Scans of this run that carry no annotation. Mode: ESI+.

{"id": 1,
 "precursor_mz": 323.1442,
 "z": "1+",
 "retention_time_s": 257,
 "peaks": {"81.0324": 8, "95.0840": 19, "99.0782": 10, "111.0801": 3, "131.0823": 7, "163.0350": 4, "175.0396": 24, "187.0359": 9, "189.0169": 2, "189.0557": 10, "191.0330": 8, "201.1275": 3, "203.0691": 9, "209.0405": 2, "219.0650": 3, "227.0690": 8, "259.1296": 4, "261.1500": 8, "269.1164": 34, "287.1264": 100, "287.1843": 2, "288.1312": 7, "305.1027": 9, "305.1399": 14, "323.1484": 7}}

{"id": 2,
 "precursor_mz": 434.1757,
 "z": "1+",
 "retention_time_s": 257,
 "peaks": {"186.2213": 8, "261.0753": 1, "288.0891": 1, "292.0960": 1, "304.0954": 1, "305.0677": 1, "305.1024": 15, "320.1162": 3, "331.0829": 2, "332.0902": 2, "348.1090": 47, "349.1164": 15, "365.1107": 12, "366.1187": 4, "402.1568": 4, "416.1715": 1, "417.1804": 3, "434.1818": 100}}

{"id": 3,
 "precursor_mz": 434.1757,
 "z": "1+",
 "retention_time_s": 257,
 "peaks": {"84.0434": 3, "93.0425": 3, "186.2208": 19, "261.0756": 19, "273.0764": 8, "277.1076": 9, "288.0874": 4, "289.0734": 12, "290.0742": 4, "292.0948": 3, "303.0872": 5, "304.0945": 8, "305.0662": 3, "305.1024": 100, "316.0843": 7, "320.1135": 14, "321.0992": 8, "322.0921": 3, "331.0838": 22, "332.0906": 22, "333.0953": 3, "348.0838": 13, "348.1089": 58, "349.1162": 71, "350.0856": 5, "365.1100": 66, "402.1545": 10, "416.1713": 3}}

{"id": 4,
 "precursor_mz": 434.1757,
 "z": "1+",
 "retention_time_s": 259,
 "peaks": {"186.2209": 4, "305.1029": 16, "320.1090": 1, "331.0811": 3, "348.1084": 44, "349.1153": 16, "365.1118": 12, "366.1184": 7, "402.1543": 6, "416.1699": 2, "417.1765": 2, "434.1811": 100}}

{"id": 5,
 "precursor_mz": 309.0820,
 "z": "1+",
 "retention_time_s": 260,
 "peaks": {"73.0835": 4, "93.0697": 2, "199.1078": 3, "205.0770": 1, "255.8736": 2, "263.0831": 14, "268.0455": 2, "291.0756": 65, "291.2103": 2, "296.1202": 2, "309.0864": 100}}

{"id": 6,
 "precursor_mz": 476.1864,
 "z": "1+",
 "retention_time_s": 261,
 "peaks": {"213.1020": 13, "246.0893": 2, "440.1707": 4, "458.1819": 100, "459.1831": 2, "476.1919": 12}}

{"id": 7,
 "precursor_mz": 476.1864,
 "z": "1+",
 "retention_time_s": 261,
 "peaks": {"185.1078": 8, "199.0875": 3, "213.1024": 100, "228.0751": 11, "246.0879": 8, "440.1708": 9, "458.1812": 29}}

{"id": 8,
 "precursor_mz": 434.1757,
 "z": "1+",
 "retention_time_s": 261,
 "peaks": {"102.0902": 8, "186.2226": 73, "215.0789": 9, "222.0947": 6, "246.0628": 7, "261.0752": 35, "274.0828": 6, "277.1063": 14, "284.1866": 7, "289.0726": 18, "305.1028": 94, "306.1055": 6, "320.1137": 13, "321.0995": 14, "330.9154": 5, "331.0832": 22, "332.0896": 31, "334.0909": 24, "335.0968": 6, "347.0775": 8, "348.1087": 54, "349.1145": 100, "350.1232": 6, "365.1108": 50, "402.1540": 8, "403.1620": 43, "417.1747": 11, "434.1788": 6}}

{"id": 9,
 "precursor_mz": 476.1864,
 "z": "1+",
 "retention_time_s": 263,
 "peaks": {"213.1022": 18, "246.0865": 2, "440.1716": 11, "458.1829": 100, "459.1833": 3, "476.1927": 13}}

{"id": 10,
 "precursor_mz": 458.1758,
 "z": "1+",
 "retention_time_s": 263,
 "peaks": {"90.0530": 3, "173.0743": 1, "185.1074": 2, "213.1009": 20, "228.0760": 1, "242.0510": 1, "246.0844": 2, "265.1787": 1, "270.1259": 2, "314.0850": 1, "376.1945": 1, "378.3360": 1, "388.1737": 1, "412.1411": 1, "440.1044": 1, "440.1711": 16, "440.2132": 1, "441.6768": 1, "451.7451": 2, "456.0735": 1, "458.1816": 100}}

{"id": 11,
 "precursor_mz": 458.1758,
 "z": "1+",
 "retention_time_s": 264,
 "peaks": {"85.0857": 3, "99.9850": 3, "107.0482": 3, "183.0910": 6, "185.1075": 5, "201.1037": 3, "213.1015": 100, "214.1078": 2, "228.0756": 22, "242.0894": 3, "242.1263": 4, "246.0862": 17, "353.0006": 6, "355.1542": 4, "369.1888": 2, "440.1699": 8, "458.1770": 20}}

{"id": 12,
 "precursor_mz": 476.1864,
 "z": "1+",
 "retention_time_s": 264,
 "peaks": {"185.1074": 3, "186.2191": 2, "213.1021": 21, "228.0742": 3, "246.0865": 2, "440.1706": 17, "458.1816": 100, "459.1819": 3, "476.1912": 11}}

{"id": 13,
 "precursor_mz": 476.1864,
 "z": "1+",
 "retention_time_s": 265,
 "peaks": {"186.2197": 3, "213.1025": 27, "228.0750": 3, "246.0849": 3, "440.1698": 12, "458.1822": 100, "459.1833": 5, "476.1927": 14}}

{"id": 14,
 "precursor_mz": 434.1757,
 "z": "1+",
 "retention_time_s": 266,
 "peaks": {"82.0528": 8, "157.0451": 7, "168.0325": 7, "177.0621": 5, "179.0590": 9, "186.2213": 100, "196.1101": 7, "198.0896": 6, "201.1273": 5, "203.0794": 8, "216.0645": 9, "241.1370": 6, "278.1143": 7, "280.0816": 15, "289.0682": 10, "290.0803": 10, "305.1050": 21, "318.3435": 5, "331.0790": 5, "334.0924": 65, "335.0999": 30, "348.1086": 8, "349.1159": 13, "365.1099": 19, "366.1205": 11, "386.1549": 5, "403.1614": 80, "434.1796": 9}}

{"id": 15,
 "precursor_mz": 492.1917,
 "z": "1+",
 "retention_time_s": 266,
 "peaks": {"70.0367": 28, "106.0388": 24, "146.0233": 10, "148.1780": 3, "178.1489": 33, "185.1076": 100, "186.1151": 3, "187.0490": 18, "191.1141": 12, "197.0984": 24, "201.1019": 19, "210.1112": 32, "213.1008": 22, "226.0793": 14, "228.0806": 6, "255.0948": 21, "256.0947": 65, "336.1163": 72, "376.1541": 37, "418.1608": 24}}

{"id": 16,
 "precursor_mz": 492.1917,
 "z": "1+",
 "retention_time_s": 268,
 "peaks": {"86.0963": 6, "185.0558": 2, "200.1334": 9, "215.0447": 4, "228.0801": 5, "229.0985": 3, "255.0850": 7, "256.0951": 30, "265.1561": 3, "271.1268": 2, "295.0981": 3, "297.0964": 7, "322.1055": 4, "336.1182": 100, "337.1230": 2, "376.1522": 4, "376.8439": 2, "400.1550": 2, "418.1609": 37, "419.1656": 13, "420.1752": 9, "434.9496": 2, "438.1559": 3, "492.1979": 63}}

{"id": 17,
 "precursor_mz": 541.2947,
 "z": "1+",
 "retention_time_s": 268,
 "peaks": {"72.0907": 1, "120.0799": 2, "197.1518": 2, "213.1586": 5, "219.1448": 3, "233.1651": 2, "261.1589": 10, "281.1492": 16, "295.1659": 12, "315.6849": 2, "342.1565": 1, "345.1579": 2, "360.2285": 14, "416.1498": 3, "449.2141": 1, "480.1207": 1, "480.4768": 4, "499.1736": 1, "500.0506": 2, "513.6766": 3, "524.4156": 2, "537.9408": 1, "541.3007": 100}}

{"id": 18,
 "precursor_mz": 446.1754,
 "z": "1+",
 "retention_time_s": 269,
 "peaks": {"168.0818": 2, "185.1065": 17, "196.0954": 2, "199.0886": 3, "213.1017": 100, "216.0761": 16, "228.0745": 5, "382.1647": 3, "400.1675": 3, "410.1577": 2, "428.1708": 27}}

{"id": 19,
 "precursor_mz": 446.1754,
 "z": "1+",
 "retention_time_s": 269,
 "peaks": {"103.0518": 3, "144.0796": 6, "167.0723": 2, "168.0811": 10, "171.0897": 2, "174.0665": 4, "185.1072": 100, "213.1021": 27, "216.0772": 6}}

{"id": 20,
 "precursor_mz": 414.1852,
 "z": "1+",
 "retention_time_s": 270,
 "peaks": {"107.0481": 2, "121.0641": 2, "135.0776": 3, "150.0899": 12, "163.0749": 19, "173.0947": 10, "175.1112": 4, "177.0903": 11, "196.0968": 18, "201.0887": 2, "219.1001": 10, "222.0754": 4, "278.1024": 2, "368.1842": 4, "394.1209": 3, "396.1808": 100, "397.1818": 2, "405.8910": 2, "414.1870": 2}}

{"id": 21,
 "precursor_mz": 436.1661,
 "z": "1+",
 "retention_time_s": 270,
 "peaks": {"120.0172": 1, "147.0538": 1, "172.0728": 1, "186.2193": 2, "191.0571": 1, "215.1044": 17, "218.0778": 4, "241.0846": 12, "242.0889": 1, "259.0945": 9, "314.1762": 1, "318.0783": 1, "333.1133": 1, "396.1814": 1, "404.1740": 2, "436.1714": 100}}

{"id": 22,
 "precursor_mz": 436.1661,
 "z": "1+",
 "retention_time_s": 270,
 "peaks": {"172.0747": 5, "186.2196": 4, "187.2298": 2, "215.1046": 100, "216.1101": 2, "241.0837": 13, "259.0941": 38, "260.0988": 4, "334.0349": 2, "405.1611": 2, "436.1720": 10}}

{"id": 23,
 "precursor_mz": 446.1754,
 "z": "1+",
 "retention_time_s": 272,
 "peaks": {"85.0282": 5, "130.0473": 2, "150.0897": 3, "185.1080": 16, "199.0830": 3, "213.1020": 100, "216.0772": 13, "217.0815": 2, "256.0785": 4, "343.1160": 3, "344.1219": 5, "361.0590": 2, "382.1659": 4, "400.1743": 6, "410.1648": 3, "428.1711": 22, "429.1738": 3}}

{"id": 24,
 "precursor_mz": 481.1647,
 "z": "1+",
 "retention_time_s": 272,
 "peaks": {"158.0582": 5, "173.0701": 12, "183.0911": 100, "184.0930": 3, "185.1045": 3, "186.0780": 34, "189.0644": 4, "191.0816": 55, "197.0691": 4, "198.0544": 2, "199.0866": 28, "211.0873": 11, "213.1025": 6, "227.0791": 9, "227.1178": 2, "238.0688": 3, "256.0823": 18, "257.0899": 3, "261.0858": 3, "273.0874": 7, "330.1237": 3, "355.1518": 4, "376.1277": 3, "383.1452": 5, "394.1338": 3, "445.1550": 2, "446.1573": 6, "463.1581": 5}}

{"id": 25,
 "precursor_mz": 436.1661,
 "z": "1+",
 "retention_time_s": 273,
 "peaks": {"173.0969": 1, "186.2189": 3, "187.2247": 1, "215.1037": 18, "241.0572": 1, "241.0844": 8, "259.0945": 16, "260.0536": 1, "262.1718": 1, "396.1746": 1, "400.1466": 1, "436.1726": 100}}

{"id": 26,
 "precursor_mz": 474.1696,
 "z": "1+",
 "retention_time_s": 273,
 "peaks": {"186.2193": 3, "189.1020": 2, "199.0902": 2, "211.0842": 3, "410.1600": 3, "438.1564": 25, "456.1653": 100, "457.1671": 2, "474.1722": 17}}

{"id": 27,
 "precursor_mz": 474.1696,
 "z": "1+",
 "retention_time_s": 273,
 "peaks": {"121.0296": 2, "183.0909": 5, "186.2188": 4, "187.2246": 3, "197.1077": 6, "215.0746": 3, "216.0896": 4, "217.0952": 7, "225.1027": 3, "226.1090": 4, "238.0620": 14, "240.0757": 19, "242.0917": 7, "278.0908": 2, "367.1524": 3, "371.1138": 12, "392.1485": 3, "397.1337": 9, "406.6648": 3, "408.3462": 3, "410.1590": 28, "420.1453": 8, "438.1556": 100, "456.1651": 41, "458.1501": 2}}

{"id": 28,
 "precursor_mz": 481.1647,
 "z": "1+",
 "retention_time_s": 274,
 "peaks": {"147.0529": 10, "183.0915": 72, "186.0786": 14, "191.0811": 97, "199.0879": 13, "202.0506": 5, "211.0865": 16, "213.1039": 11, "217.0973": 5, "229.0934": 5, "231.0750": 5, "255.1118": 13, "256.0848": 6, "257.0921": 5, "273.0848": 19, "330.1302": 7, "331.8971": 4, "355.1500": 10, "383.1535": 17, "401.1601": 94, "403.1411": 6, "405.0504": 8, "408.1447": 4, "427.1428": 9, "445.1460": 13, "446.1606": 100, "447.1514": 8, "463.1543": 33}}

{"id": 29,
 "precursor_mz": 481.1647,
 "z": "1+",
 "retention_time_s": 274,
 "peaks": {"120.0437": 5, "156.0809": 3, "158.0604": 2, "173.0713": 10, "183.0914": 100, "183.1360": 3, "186.0783": 28, "188.0704": 2, "189.0692": 3, "191.0810": 41, "197.0738": 3, "199.0541": 3, "199.0863": 13, "201.1028": 4, "210.0774": 3, "211.0872": 11, "212.0947": 6, "213.1021": 5, "227.0840": 8, "231.0706": 3, "255.1126": 6, "256.0847": 15, "273.0884": 8, "359.1383": 4, "383.1496": 5, "446.1586": 7, "463.1555": 7}}

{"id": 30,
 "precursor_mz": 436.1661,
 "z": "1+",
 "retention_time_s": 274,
 "peaks": {"186.2241": 43, "215.1049": 100, "216.0394": 4, "218.0763": 8, "241.0845": 12, "242.0192": 4, "259.0939": 76, "336.0660": 15, "405.0852": 9}}

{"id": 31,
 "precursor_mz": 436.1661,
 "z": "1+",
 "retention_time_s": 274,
 "peaks": {"55.0165": 25, "98.0249": 20, "109.1001": 37, "130.1620": 22, "131.0482": 19, "131.0680": 19, "131.1654": 27, "132.1014": 44, "150.0904": 49, "150.1803": 6, "159.0507": 35, "170.1706": 62, "170.1859": 16, "186.2241": 100, "213.1797": 4, "215.1057": 16, "225.0264": 36, "228.1005": 10, "256.1177": 38, "257.9516": 17, "273.1346": 25}}

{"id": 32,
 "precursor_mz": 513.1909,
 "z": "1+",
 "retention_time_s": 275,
 "peaks": {"137.0446": 8, "174.0534": 3, "192.0649": 100, "197.1099": 2, "213.1017": 19, "225.1018": 5, "242.1293": 25, "255.1335": 3, "286.1163": 12, "287.1025": 5, "300.1241": 2, "304.1283": 3, "322.1407": 2, "361.1639": 4, "371.1500": 4, "377.1557": 10, "415.1776": 16, "433.1859": 37, "438.1076": 3, "477.1789": 10, "477.2047": 3, "495.1869": 21, "495.2104": 5, "513.1979": 4}}

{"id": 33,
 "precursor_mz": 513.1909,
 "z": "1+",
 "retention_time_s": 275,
 "peaks": {"120.0451": 3, "120.0777": 5, "137.0458": 5, "148.0390": 2, "173.1282": 3, "174.0545": 17, "192.0652": 100, "196.0954": 3, "197.1065": 27, "201.1252": 2, "213.1024": 23, "225.1016": 20, "242.1275": 11, "286.1170": 3, "287.1027": 4, "377.1602": 4, "405.1267": 3, "415.1773": 5}}

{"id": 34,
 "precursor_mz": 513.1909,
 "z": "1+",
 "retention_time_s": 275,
 "peaks": {"72.0788": 3, "74.0593": 4, "77.0382": 3, "92.0488": 4, "118.0671": 5, "120.0445": 10, "120.0820": 3, "121.0639": 4, "123.0413": 3, "137.0444": 14, "146.0606": 50, "148.0388": 15, "156.0803": 9, "158.0726": 4, "168.0815": 3, "174.0547": 100, "175.0576": 7, "181.0354": 4, "182.0853": 3, "185.1064": 28, "192.0652": 22, "197.1079": 33, "200.1043": 4, "212.0799": 3, "213.0998": 18, "225.1291": 3, "240.1157": 3, "356.0980": 3}}

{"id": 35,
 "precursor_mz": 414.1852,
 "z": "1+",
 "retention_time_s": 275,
 "peaks": {"93.0690": 13, "135.0845": 4, "150.0900": 11, "163.0752": 13, "173.0970": 18, "177.0900": 15, "191.1059": 2, "196.0963": 30, "201.0898": 9, "219.1022": 6, "222.0738": 7, "278.1024": 7, "350.1782": 4, "372.1779": 6, "396.1800": 100, "396.2915": 2, "397.1859": 4, "414.1847": 6}}

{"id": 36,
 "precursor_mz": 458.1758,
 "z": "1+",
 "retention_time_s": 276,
 "peaks": {"185.1071": 5, "201.1025": 2, "213.1025": 89, "228.0761": 9, "440.1714": 100, "441.1706": 3, "458.1814": 74}}

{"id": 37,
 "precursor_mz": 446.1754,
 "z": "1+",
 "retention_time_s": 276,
 "peaks": {"199.0865": 30, "230.0924": 30, "428.1718": 100, "429.1721": 4, "446.1820": 3}}

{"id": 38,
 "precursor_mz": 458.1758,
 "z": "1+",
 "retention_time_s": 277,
 "peaks": {"185.1077": 2, "213.1024": 81, "228.0754": 6, "440.1709": 100, "441.1774": 3, "458.1819": 60}}

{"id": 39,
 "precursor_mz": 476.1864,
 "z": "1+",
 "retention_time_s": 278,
 "peaks": {"185.1072": 2, "213.1027": 70, "228.0766": 7, "440.1726": 100, "458.1833": 57, "476.1932": 12}}

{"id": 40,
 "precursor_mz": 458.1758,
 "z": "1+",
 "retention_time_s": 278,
 "peaks": {"185.1070": 3, "213.1023": 77, "228.0752": 8, "440.1711": 100, "441.1758": 3, "458.1817": 67}}

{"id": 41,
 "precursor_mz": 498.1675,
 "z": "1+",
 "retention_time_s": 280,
 "peaks": {"71.0496": 14, "120.0433": 33, "120.0788": 100, "121.0831": 60, "148.0403": 26, "185.1074": 30, "186.2218": 15, "204.0658": 15, "209.1346": 14, "221.1226": 9, "227.0364": 12, "235.0793": 12, "237.0501": 17, "321.1304": 41, "389.2092": 14, "437.1508": 16, "468.1549": 16}}

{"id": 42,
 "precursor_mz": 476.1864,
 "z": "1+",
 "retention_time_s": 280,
 "peaks": {"213.1024": 73, "228.0761": 6, "440.1723": 100, "458.1819": 60, "476.1923": 12}}

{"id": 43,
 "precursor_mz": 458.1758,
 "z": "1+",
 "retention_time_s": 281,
 "peaks": {"185.1075": 6, "194.0436": 2, "213.1027": 67, "228.0774": 6, "357.8160": 3, "440.1698": 100, "441.1656": 3, "458.1815": 80}}

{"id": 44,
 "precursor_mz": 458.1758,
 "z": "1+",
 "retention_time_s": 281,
 "peaks": {"185.1065": 9, "213.1023": 100, "228.0752": 13, "440.1713": 11, "458.1801": 3}}

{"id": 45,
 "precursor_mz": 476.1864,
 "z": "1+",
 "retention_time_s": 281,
 "peaks": {"213.1024": 69, "228.0762": 6, "440.1718": 100, "441.1720": 2, "458.1819": 61, "476.1923": 11}}

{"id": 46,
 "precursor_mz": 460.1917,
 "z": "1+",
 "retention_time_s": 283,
 "peaks": {"185.1071": 17, "213.1026": 100, "230.0921": 18, "414.1918": 4, "424.1761": 6, "442.1872": 29}}

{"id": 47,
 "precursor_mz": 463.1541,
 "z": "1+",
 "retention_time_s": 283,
 "peaks": {"199.0862": 11, "229.0612": 19, "257.0915": 15, "383.1502": 12, "427.1388": 6, "445.1507": 100, "446.1527": 3}}

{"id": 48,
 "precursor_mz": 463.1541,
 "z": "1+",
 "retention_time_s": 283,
 "peaks": {"169.0773": 4, "171.0919": 6, "183.0904": 3, "189.0672": 4, "199.0865": 47, "200.0891": 4, "201.0642": 3, "211.0853": 4, "213.1012": 2, "215.0800": 3, "229.0601": 20, "229.0974": 35, "239.0820": 2, "241.0604": 9, "247.0713": 2, "257.0922": 100, "258.0958": 2, "355.1550": 20, "383.1494": 14, "399.1432": 3, "427.1368": 7, "445.1517": 9}}

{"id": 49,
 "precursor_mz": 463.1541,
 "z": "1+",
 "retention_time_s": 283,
 "peaks": {"144.0804": 5, "147.0564": 5, "154.0641": 5, "156.0810": 6, "157.0759": 3, "159.0918": 5, "167.0615": 6, "168.0786": 7, "169.0756": 100, "171.0565": 13, "171.0917": 93, "173.0712": 6, "183.0917": 59, "184.0773": 5, "184.0981": 6, "185.0700": 4, "185.1071": 21, "187.0875": 4, "189.0649": 4, "199.0497": 15, "199.0867": 22, "211.0857": 29, "213.0637": 12, "229.0969": 88, "241.0606": 6, "257.0908": 9, "312.1130": 3, "355.1537": 16}}

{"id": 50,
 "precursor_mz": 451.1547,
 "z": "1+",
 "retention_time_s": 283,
 "peaks": {"147.0544": 6, "197.1072": 73, "213.1005": 4, "225.1024": 49, "270.0987": 2, "287.1007": 4, "343.1544": 3, "371.1499": 100, "372.1554": 2, "415.1397": 5, "416.1470": 10, "420.1877": 5, "451.1593": 6}}

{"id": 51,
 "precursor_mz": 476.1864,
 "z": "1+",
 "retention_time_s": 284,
 "peaks": {"185.1088": 2, "186.2195": 4, "213.1026": 79, "214.1045": 3, "228.0753": 7, "440.1716": 100, "441.1735": 3, "458.1814": 58}}

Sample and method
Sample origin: Penicillium atrosanguineum
Acquired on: 6545 Q-TOF LC/MS
Preparation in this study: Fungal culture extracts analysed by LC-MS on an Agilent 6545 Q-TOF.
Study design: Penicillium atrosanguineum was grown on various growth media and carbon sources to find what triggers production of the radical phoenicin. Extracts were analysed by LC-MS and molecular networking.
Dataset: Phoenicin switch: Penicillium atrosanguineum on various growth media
